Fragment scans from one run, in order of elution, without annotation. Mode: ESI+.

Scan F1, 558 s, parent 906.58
[64.052] 3
[69.070] 1
[493.223] 8
[494.229] 6
[495.237] 3
[507.239] 7
[508.243] 2
[526.256] 3
[535.236] 3
[536.238] 2
[539.221] 2
[549.253] 2
[553.244] 3
[554.250] 2
[566.253] 3
[567.261] 94
[568.264] 50
[569.267] 6
[595.255] 18
[596.259] 11
[597.260] 2
[599.287] 2
[609.272] 2
[610.277] 2
[626.274] 25
[627.281] 100
[628.285] 53
[629.289] 6

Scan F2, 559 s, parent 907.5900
[493.224] 6
[494.229] 8
[495.235] 6
[496.241] 2
[507.240] 4
[508.244] 6
[526.256] 2
[527.259] 2
[535.237] 2
[536.237] 3
[540.229] 2
[550.255] 2
[553.244] 2
[554.248] 4
[555.254] 2
[567.261] 54
[568.264] 91
[569.267] 28
[570.269] 2
[595.256] 10
[596.259] 20
[597.263] 7
[610.276] 3
[626.275] 12
[627.280] 69
[628.285] 100
[629.288] 31
[630.292] 2

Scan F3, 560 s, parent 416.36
[57.071] 6
[64.015] 2
[64.019] 1
[69.071] 3
[71.086] 4
[81.071] 1
[83.086] 2
[85.102] 2
[95.086] 2
[97.102] 2
[111.045] 1
[123.081] 2
[135.081] 3
[149.097] 3
[150.068] 22
[151.076] 100
[152.080] 10
[161.097] 1
[163.076] 3
[164.084] 2
[165.091] 1
[173.097] 1
[177.092] 16
[178.095] 3
[191.107] 25
[192.111] 4
[205.123] 6
[206.127] 2

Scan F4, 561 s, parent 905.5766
[69.070] 1
[81.070] 1
[83.086] 1
[97.101] 1
[167.070] 2
[493.223] 8
[494.228] 5
[495.239] 2
[507.240] 5
[508.244] 1
[526.257] 3
[535.234] 3
[538.257] 2
[539.226] 2
[549.251] 2
[553.244] 4
[554.251] 2
[565.245] 1
[566.251] 3
[567.260] 94
[568.264] 18
[595.256] 20
[596.261] 5
[599.286] 2
[609.272] 3
[626.274] 29
[627.281] 100
[628.285] 19

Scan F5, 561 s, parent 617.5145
[55.055] 20
[57.034] 16
[57.071] 27
[67.055] 64
[69.071] 43
[71.086] 20
[79.055] 22
[81.070] 83
[83.086] 46
[91.055] 19
[93.070] 42
[95.086] 100
[97.102] 20
[105.070] 28
[107.086] 40
[109.101] 57
[119.086] 32
[121.101] 40
[123.117] 35
[125.096] 25
[131.086] 17
[133.101] 31
[135.117] 34
[145.101] 20
[147.117] 27
[149.133] 26
[159.117] 27
[173.133] 18

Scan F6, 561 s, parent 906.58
[69.071] 2
[81.070] 2
[83.086] 2
[167.070] 2
[493.223] 7
[494.228] 7
[495.240] 4
[507.240] 7
[508.243] 2
[526.257] 3
[535.233] 4
[536.237] 2
[549.247] 2
[553.246] 3
[554.248] 3
[566.248] 3
[567.261] 99
[568.264] 54
[569.268] 5
[595.255] 19
[596.260] 10
[597.260] 2
[599.284] 2
[609.271] 3
[626.274] 25
[627.281] 100
[628.285] 54
[629.287] 6

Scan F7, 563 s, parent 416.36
[57.071] 3
[64.012] 2
[64.016] 1
[69.070] 3
[71.086] 3
[81.070] 1
[83.086] 2
[85.102] 2
[95.086] 2
[122.073] 1
[123.081] 1
[135.080] 2
[138.068] 1
[149.096] 2
[150.068] 22
[151.075] 100
[152.081] 8
[163.075] 2
[164.083] 3
[165.091] 2
[173.096] 1
[177.091] 12
[178.094] 2
[191.107] 26
[192.110] 2
[205.122] 5
[206.127] 1
[416.365] 6

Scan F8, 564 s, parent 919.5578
[69.070] 6
[83.086] 4
[311.294] 4
[507.235] 5
[534.222] 4
[535.235] 19
[536.234] 4
[547.229] 5
[551.226] 4
[563.228] 27
[564.233] 6
[566.255] 6
[567.261] 9
[580.228] 5
[581.240] 100
[582.243] 19
[593.240] 47
[594.241] 10
[595.256] 18
[596.254] 3
[611.251] 9
[612.250] 4
[623.250] 38
[624.250] 6
[640.253] 10
[641.261] 61
[642.264] 12
[841.521] 4

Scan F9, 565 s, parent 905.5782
[67.055] 2
[69.070] 5
[81.070] 6
[83.086] 3
[95.086] 4
[97.101] 3
[105.071] 3
[109.102] 3
[121.102] 2
[133.101] 3
[167.070] 7
[493.222] 8
[494.226] 5
[507.237] 5
[526.255] 3
[535.232] 5
[553.239] 4
[554.249] 3
[565.240] 2
[566.245] 5
[567.260] 100
[568.263] 21
[595.255] 22
[596.260] 6
[609.265] 3
[626.273] 29
[627.280] 77
[628.283] 16

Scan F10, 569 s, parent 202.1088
[64.013] 9
[79.030] 4
[93.045] 5
[95.061] 1
[96.045] 1
[102.091] 1
[119.061] 1
[119.086] 1
[120.056] 18
[121.064] 5
[134.071] 3
[145.101] 3
[159.117] 3
[161.082] 100
[162.087] 5
[175.097] 4
[179.092] 6
[202.109] 14

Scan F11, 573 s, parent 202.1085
[68.050] 2
[79.030] 5
[93.045] 6
[95.061] 3
[119.060] 2
[120.056] 17
[121.064] 3
[134.071] 4
[145.101] 3
[159.117] 2
[161.082] 100
[162.087] 5
[173.132] 2
[175.098] 2
[179.093] 4
[186.104] 3
[202.109] 11

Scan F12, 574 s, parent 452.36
[186.065] 70
[187.037] 44
[188.045] 6
[316.797] 6
[452.363] 100

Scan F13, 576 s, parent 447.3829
[55.055] 4
[57.071] 26
[63.979] 8
[69.070] 15
[71.086] 19
[81.070] 6
[83.086] 13
[85.102] 10
[95.086] 7
[97.101] 10
[107.086] 4
[109.102] 4
[111.117] 6
[135.080] 23
[139.075] 6
[149.096] 7
[151.075] 4
[163.075] 14
[163.112] 11
[165.091] 100
[166.094] 6
[175.111] 4
[177.091] 11
[181.086] 7
[191.106] 9
[205.122] 11
[219.138] 3
[429.372] 3

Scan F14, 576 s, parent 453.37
[97.031] 5
[143.959] 3
[151.075] 4
[186.066] 42
[187.036] 100
[187.068] 5
[188.043] 7
[248.237] 4
[308.807] 17
[318.793] 31
[326.815] 4
[336.801] 25
[363.791] 6

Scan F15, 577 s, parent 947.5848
[69.070] 2
[81.069] 2
[95.085] 1
[335.219] 4
[507.241] 6
[535.234] 14
[536.240] 7
[537.246] 3
[549.250] 6
[550.253] 2
[566.253] 2
[567.261] 13
[568.266] 5
[581.244] 2
[595.255] 17
[596.260] 5
[608.261] 4
[609.271] 100
[610.275] 18
[641.296] 2
[651.282] 3
[653.257] 2
[653.477] 3
[667.452] 2
[668.284] 29
[669.292] 97
[670.295] 18

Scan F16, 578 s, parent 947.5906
[67.055] 3
[81.070] 3
[83.086] 3
[93.070] 2
[335.219] 7
[507.238] 9
[508.242] 4
[535.235] 12
[536.241] 12
[537.246] 5
[549.251] 6
[550.253] 4
[567.262] 13
[568.263] 8
[595.256] 16
[596.258] 10
[608.256] 2
[609.271] 99
[610.274] 51
[611.278] 5
[641.283] 3
[651.279] 3
[653.470] 3
[667.457] 4
[668.284] 27
[669.291] 100
[670.295] 50
[671.296] 6

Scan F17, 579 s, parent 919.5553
[69.070] 6
[474.205] 8
[475.207] 11
[491.203] 6
[506.231] 5
[507.231] 4
[517.223] 18
[518.221] 5
[519.245] 7
[533.216] 6
[534.222] 10
[535.233] 20
[545.224] 5
[547.234] 18
[548.239] 5
[553.247] 8
[554.251] 6
[563.228] 100
[564.232] 16
[573.213] 6
[580.228] 4
[581.239] 13
[582.241] 5
[591.223] 26
[592.224] 6
[623.251] 23
[641.262] 8
[840.503] 5

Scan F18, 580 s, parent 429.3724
[57.071] 18
[63.982] 4
[63.986] 3
[67.055] 2
[69.071] 5
[71.086] 16
[81.070] 5
[83.086] 3
[85.102] 8
[95.086] 6
[109.101] 4
[137.096] 3
[139.075] 3
[149.096] 11
[163.111] 15
[164.083] 6
[165.091] 100
[166.094] 5
[175.111] 6
[177.091] 14
[177.127] 3
[187.112] 4
[191.106] 13
[201.127] 3
[205.122] 13
[215.143] 2
[219.139] 5
[233.153] 3

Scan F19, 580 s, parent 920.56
[69.071] 7
[311.294] 10
[507.207] 5
[517.224] 16
[518.232] 12
[519.233] 6
[533.213] 6
[534.223] 6
[535.235] 20
[536.241] 9
[537.250] 6
[545.218] 5
[546.225] 6
[547.234] 17
[548.239] 13
[553.254] 8
[554.247] 5
[563.229] 100
[564.233] 60
[565.238] 9
[573.213] 6
[581.240] 14
[582.244] 10
[591.223] 26
[592.227] 16
[623.251] 20
[624.254] 13
[641.265] 8

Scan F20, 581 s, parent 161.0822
[54.034] 4
[66.034] 2
[67.030] 4
[68.050] 15
[69.045] 2
[79.030] 23
[80.037] 12
[81.045] 2
[92.050] 1
[93.045] 25
[94.040] 2
[95.061] 6
[96.045] 7
[105.070] 8
[107.061] 4
[108.056] 1
[111.055] 2
[119.060] 6
[119.086] 7
[120.056] 66
[121.064] 53
[133.063] 5
[133.101] 6
[134.071] 19
[135.066] 3
[138.066] 8
[159.067] 3
[161.082] 100

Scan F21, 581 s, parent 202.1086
[68.050] 3
[79.030] 5
[93.045] 5
[95.061] 3
[119.060] 2
[120.056] 14
[121.064] 4
[134.071] 3
[145.101] 2
[159.117] 3
[161.082] 100
[162.087] 5
[175.098] 1
[179.093] 6
[202.109] 12

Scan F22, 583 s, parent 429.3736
[57.071] 20
[63.981] 5
[69.070] 4
[71.086] 14
[81.070] 6
[83.086] 4
[85.102] 7
[95.086] 6
[97.101] 2
[109.101] 3
[139.075] 3
[149.096] 11
[163.112] 15
[164.083] 7
[165.091] 100
[166.094] 4
[173.132] 2
[175.112] 6
[177.091] 13
[179.107] 2
[187.112] 3
[189.127] 2
[191.107] 13
[201.127] 3
[205.122] 15
[215.143] 2
[219.138] 5
[233.154] 3

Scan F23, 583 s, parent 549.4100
[69.071] 71
[81.070] 59
[93.070] 56
[95.086] 92
[105.070] 46
[107.086] 59
[109.101] 48
[119.086] 100
[121.101] 80
[123.117] 45
[131.086] 27
[133.065] 72
[133.101] 63
[135.117] 24
[139.112] 24
[143.086] 34
[145.101] 63
[147.117] 63
[157.101] 69
[159.117] 43
[161.132] 25
[169.101] 29
[171.117] 45
[173.133] 32
[183.117] 32
[185.133] 29
[197.133] 28
[209.132] 35

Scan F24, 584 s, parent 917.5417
[69.070] 5
[473.195] 6
[474.205] 6
[487.213] 44
[488.216] 7
[489.189] 6
[501.229] 16
[502.226] 4
[506.228] 4
[515.208] 27
[516.211] 5
[517.225] 13
[529.225] 25
[530.234] 6
[533.218] 23
[534.221] 6
[543.203] 6
[545.218] 35
[546.221] 7
[551.231] 7
[561.212] 100
[562.217] 16
[571.200] 8
[579.221] 6
[589.208] 34
[590.220] 4
[621.236] 15
[839.510] 9

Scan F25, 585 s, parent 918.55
[63.899] 12
[69.071] 6
[474.202] 6
[487.212] 29
[488.217] 17
[501.231] 11
[502.237] 7
[515.207] 29
[516.214] 12
[517.229] 9
[518.232] 7
[529.225] 15
[530.231] 9
[533.216] 21
[534.221] 14
[543.200] 6
[545.218] 36
[546.222] 17
[551.231] 7
[561.213] 100
[562.215] 59
[563.221] 9
[571.198] 9
[572.203] 6
[589.205] 29
[590.210] 19
[621.234] 13
[622.238] 10

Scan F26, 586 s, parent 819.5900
[81.070] 2
[93.070] 2
[95.086] 2
[105.070] 2
[107.085] 2
[109.101] 2
[121.101] 3
[121.882] 1
[187.037] 48
[225.895] 1
[270.178] 1
[313.805] 1
[382.018] 1
[596.401] 2
[637.529] 2
[655.543] 100
[656.547] 24
[657.517] 2
[658.526] 2
[671.532] 9
[801.577] 2
[819.589] 17

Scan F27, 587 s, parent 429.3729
[57.071] 18
[69.070] 4
[71.086] 15
[81.070] 5
[83.086] 3
[85.102] 8
[95.086] 6
[97.101] 3
[109.101] 4
[137.096] 3
[139.075] 2
[149.096] 11
[159.116] 2
[163.112] 16
[164.083] 7
[165.091] 100
[166.094] 6
[173.132] 3
[175.112] 5
[177.091] 14
[177.127] 3
[187.112] 3
[189.127] 3
[191.107] 15
[201.127] 4
[205.122] 13
[219.138] 5
[233.153] 3

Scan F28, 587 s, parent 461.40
[57.071] 14
[69.071] 12
[71.086] 9
[81.070] 9
[83.086] 10
[95.086] 6
[97.102] 7
[109.102] 5
[131.086] 5
[135.081] 14
[136.083] 6
[149.096] 6
[151.075] 5
[164.083] 45
[165.091] 100
[166.094] 21
[176.083] 11
[177.091] 17
[189.091] 13
[190.096] 5
[191.107] 7
[203.107] 38
[204.112] 20
[205.123] 16
[217.122] 20
[218.126] 6
[428.365] 13
[429.369] 10

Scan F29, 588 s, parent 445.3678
[55.055] 49
[57.071] 87
[67.055] 19
[69.070] 100
[71.086] 62
[81.070] 62
[83.086] 86
[85.102] 39
[93.070] 28
[95.086] 69
[97.102] 61
[107.086] 35
[109.101] 48
[111.117] 35
[119.086] 19
[121.101] 27
[123.117] 21
[135.117] 22
[137.059] 54
[139.075] 97
[151.075] 31
[163.148] 22
[165.055] 20
[165.091] 45
[177.091] 24
[203.106] 17
[417.372] 23
[445.368] 33

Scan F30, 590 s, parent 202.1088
[68.050] 1
[79.029] 5
[93.045] 5
[95.061] 3
[96.045] 1
[114.956] 1
[119.061] 5
[120.056] 16
[121.064] 5
[134.071] 4
[145.101] 3
[147.117] 1
[159.117] 2
[161.082] 100
[162.088] 5
[175.098] 3
[179.093] 5
[202.109] 11

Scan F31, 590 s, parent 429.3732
[57.071] 18
[69.070] 4
[71.086] 14
[81.070] 4
[83.086] 3
[85.102] 8
[95.086] 6
[97.101] 2
[109.102] 4
[137.096] 3
[139.075] 2
[149.096] 11
[159.117] 2
[163.112] 16
[164.083] 9
[165.091] 100
[166.094] 4
[173.132] 2
[175.112] 5
[177.091] 13
[177.127] 2
[187.112] 4
[189.128] 2
[191.107] 13
[201.128] 3
[205.122] 14
[219.138] 5
[233.153] 3

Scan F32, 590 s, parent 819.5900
[81.070] 4
[95.086] 1
[109.101] 2
[121.101] 1
[151.076] 1
[187.036] 39
[188.040] 1
[324.096] 1
[637.530] 2
[655.542] 100
[656.545] 27
[657.515] 1
[671.534] 2
[713.590] 1
[753.630] 1
[819.589] 9

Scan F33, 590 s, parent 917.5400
[69.070] 9
[474.206] 9
[487.214] 9
[499.210] 7
[505.181] 11
[515.208] 27
[517.229] 10
[529.218] 7
[532.207] 8
[533.218] 51
[534.221] 12
[543.201] 9
[545.219] 48
[546.222] 9
[551.228] 19
[561.213] 100
[562.215] 20
[571.196] 9
[578.211] 7
[579.223] 19
[580.228] 8
[589.206] 35
[590.212] 10
[593.235] 6
[607.231] 6
[621.234] 23
[639.243] 13
[839.507] 12

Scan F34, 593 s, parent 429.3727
[55.055] 2
[57.071] 17
[69.070] 5
[71.086] 14
[81.070] 5
[83.086] 4
[85.102] 7
[95.086] 6
[97.102] 2
[109.101] 4
[123.117] 2
[137.096] 3
[139.075] 2
[149.096] 10
[159.116] 2
[163.112] 15
[164.083] 7
[165.091] 100
[166.094] 5
[173.132] 3
[175.112] 5
[177.091] 13
[177.127] 2
[187.112] 4
[191.106] 13
[201.127] 3
[205.122] 12
[219.138] 6

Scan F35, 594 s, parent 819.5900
[67.055] 2
[71.960] 2
[81.070] 3
[93.069] 2
[95.086] 3
[101.072] 2
[119.086] 2
[151.075] 2
[159.058] 2
[182.176] 2
[187.036] 62
[188.040] 3
[237.981] 2
[244.743] 2
[431.710] 2
[484.330] 2
[531.095] 2
[637.525] 2
[655.542] 100
[656.546] 31
[671.533] 4
[788.900] 2
[819.590] 16

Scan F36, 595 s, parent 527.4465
[79.055] 6
[81.070] 10
[83.050] 8
[93.070] 12
[95.086] 25
[97.065] 100
[105.070] 8
[107.086] 15
[109.065] 55
[109.101] 18
[119.086] 13
[121.065] 7
[121.101] 20
[123.080] 13
[123.117] 8
[133.101] 14
[135.117] 11
[145.101] 7
[147.116] 11
[149.133] 10
[159.117] 6
[163.112] 5
[173.132] 10
[175.148] 6
[177.127] 12
[203.179] 12
[281.227] 11
[299.237] 7

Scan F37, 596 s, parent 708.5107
[57.071] 6
[327.078] 2
[383.141] 11
[384.145] 3
[439.203] 52
[440.207] 13
[441.209] 2
[453.334] 2
[479.352] 4
[495.266] 100
[496.269] 26
[497.274] 4
[551.329] 12
[552.332] 4

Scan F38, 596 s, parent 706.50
[57.071] 6
[327.079] 1
[383.141] 13
[384.144] 1
[439.204] 53
[440.207] 6
[479.350] 1
[495.266] 100
[496.270] 14
[551.330] 11
[552.332] 2

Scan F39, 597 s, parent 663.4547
[57.071] 13
[147.117] 1
[251.046] 1
[307.109] 2
[327.078] 9
[363.171] 1
[383.141] 46
[384.144] 4
[439.204] 100
[440.207] 10
[463.355] 8
[495.266] 96
[496.270] 11
[551.330] 4
[663.461] 3

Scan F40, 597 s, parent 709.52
[57.071] 7
[327.078] 2
[383.141] 14
[384.144] 4
[439.204] 53
[440.207] 25
[441.211] 3
[453.335] 3
[495.266] 100
[496.270] 58
[497.273] 9
[498.273] 1
[551.329] 10
[552.333] 8
[553.337] 2

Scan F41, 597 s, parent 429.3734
[57.071] 18
[69.070] 4
[71.086] 15
[81.070] 6
[83.086] 3
[85.102] 8
[95.086] 6
[97.102] 2
[109.101] 3
[137.096] 3
[139.076] 2
[149.096] 10
[159.117] 3
[163.112] 15
[164.083] 8
[165.091] 100
[166.094] 5
[173.132] 3
[175.111] 5
[177.091] 13
[177.127] 3
[187.111] 3
[189.128] 2
[191.106] 12
[201.127] 4
[205.122] 13
[219.138] 5
[233.153] 3

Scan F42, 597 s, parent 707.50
[57.071] 6
[327.076] 2
[383.141] 13
[384.144] 3
[439.203] 52
[440.207] 12
[479.349] 2
[495.266] 100
[496.269] 29
[497.273] 3
[551.328] 10
[552.332] 3

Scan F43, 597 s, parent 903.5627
[69.070] 3
[487.212] 2
[488.218] 4
[491.207] 7
[492.213] 4
[493.220] 2
[507.238] 4
[519.238] 2
[524.242] 2
[531.238] 4
[537.254] 3
[547.234] 2
[549.250] 2
[551.228] 2
[552.235] 2
[559.232] 2
[563.229] 2
[564.232] 3
[565.245] 100
[566.249] 23
[567.262] 7
[591.258] 2
[593.239] 12
[594.241] 2
[597.269] 2
[624.258] 18
[625.265] 70
[626.268] 14

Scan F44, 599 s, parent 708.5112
[57.071] 5
[64.016] 6
[383.139] 12
[384.144] 2
[439.203] 50
[440.207] 11
[441.211] 1
[479.348] 2
[495.266] 100
[496.269] 27
[497.270] 4
[551.328] 12
[552.330] 4

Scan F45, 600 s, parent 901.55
[69.071] 3
[71.086] 2
[81.070] 3
[83.086] 2
[487.211] 5
[488.217] 2
[489.191] 6
[490.199] 4
[491.205] 5
[501.229] 2
[519.242] 4
[529.224] 2
[547.236] 2
[549.208] 3
[561.208] 2
[562.216] 4
[563.229] 100
[564.232] 18
[579.262] 6
[589.242] 2
[590.217] 2
[591.227] 2
[593.241] 2
[605.240] 2
[622.242] 14
[623.249] 44
[624.254] 10
[841.527] 3

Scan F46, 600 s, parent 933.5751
[67.055] 4
[69.070] 5
[81.070] 4
[95.086] 5
[97.102] 3
[167.070] 6
[433.203] 3
[507.241] 9
[535.234] 21
[536.239] 3
[563.229] 23
[564.233] 4
[565.246] 5
[566.253] 13
[567.260] 11
[577.243] 3
[593.239] 49
[594.245] 18
[595.255] 100
[596.259] 17
[623.250] 44
[624.253] 9
[625.265] 9
[626.269] 4
[637.263] 4
[654.267] 4
[655.276] 58
[656.279] 12

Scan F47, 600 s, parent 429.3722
[57.071] 17
[69.071] 5
[71.086] 16
[81.070] 5
[83.086] 3
[85.102] 8
[95.086] 7
[97.102] 3
[109.102] 4
[135.081] 2
[137.096] 2
[149.096] 10
[159.117] 2
[163.112] 15
[164.083] 8
[165.091] 100
[166.094] 6
[173.133] 3
[175.112] 6
[177.091] 14
[177.127] 2
[187.112] 3
[191.107] 13
[201.128] 3
[205.122] 13
[215.143] 2
[219.138] 6
[233.154] 3

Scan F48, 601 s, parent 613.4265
[55.055] 62
[67.055] 32
[69.070] 38
[81.070] 67
[83.086] 34
[91.055] 24
[93.070] 80
[95.050] 35
[95.086] 94
[105.070] 63
[107.086] 80
[109.065] 23
[109.102] 60
[119.086] 100
[121.101] 84
[123.117] 37
[131.086] 25
[133.101] 44
[135.117] 41
[143.086] 23
[145.101] 58
[147.117] 28
[157.101] 43
[159.117] 26
[171.117] 29
[181.122] 23
[183.117] 26
[197.132] 26

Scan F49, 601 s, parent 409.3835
[69.071] 25
[81.070] 51
[83.086] 12
[93.070] 10
[95.086] 100
[107.086] 26
[109.101] 67
[111.117] 16
[119.086] 14
[121.101] 37
[123.117] 37
[133.101] 15
[135.117] 27
[137.133] 61
[147.117] 18
[149.133] 32
[161.132] 16
[163.148] 18
[175.148] 11
[177.163] 12
[191.180] 11
[203.180] 18
[205.195] 10
[217.195] 10
[231.211] 17
[259.242] 10
[271.242] 18
[409.383] 11

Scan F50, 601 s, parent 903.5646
[69.071] 5
[83.086] 3
[489.189] 4
[490.195] 9
[491.203] 10
[492.210] 7
[493.219] 5
[507.238] 3
[519.240] 4
[520.243] 6
[548.243] 3
[550.213] 3
[551.223] 3
[563.229] 54
[564.232] 100
[565.241] 78
[566.247] 14
[567.261] 3
[579.263] 4
[580.264] 7
[593.237] 6
[622.243] 5
[623.248] 31
[624.254] 53
[625.263] 47
[626.268] 10
[842.527] 3
[843.531] 3

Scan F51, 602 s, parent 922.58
[459.215] 19
[473.234] 32
[474.237] 18
[485.235] 21
[486.245] 12
[503.244] 19
[513.229] 17
[514.234] 15
[515.245] 37
[516.248] 17
[531.239] 36
[532.244] 26
[533.255] 26
[534.258] 11
[559.234] 29
[560.238] 19
[569.217] 11
[591.263] 12
[809.536] 12
[810.537] 11
[825.531] 46
[826.535] 59
[827.536] 12
[843.542] 69
[844.545] 100
[845.544] 17
[853.526] 26
[854.530] 36

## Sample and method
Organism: Euphorbiaceae
MS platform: Q-Exactive Plus
Study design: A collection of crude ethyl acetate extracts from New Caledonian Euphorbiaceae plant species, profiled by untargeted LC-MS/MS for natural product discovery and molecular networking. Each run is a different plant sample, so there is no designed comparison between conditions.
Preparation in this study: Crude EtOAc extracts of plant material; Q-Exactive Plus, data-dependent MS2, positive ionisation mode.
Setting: New Caledonia
Material: plant crude extract
Extract: ethyl acetate
Method: Q-Exactive Plus, ddMS2, positive mode
Data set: New Caledonian Euphorbiaceae part1
MassIVE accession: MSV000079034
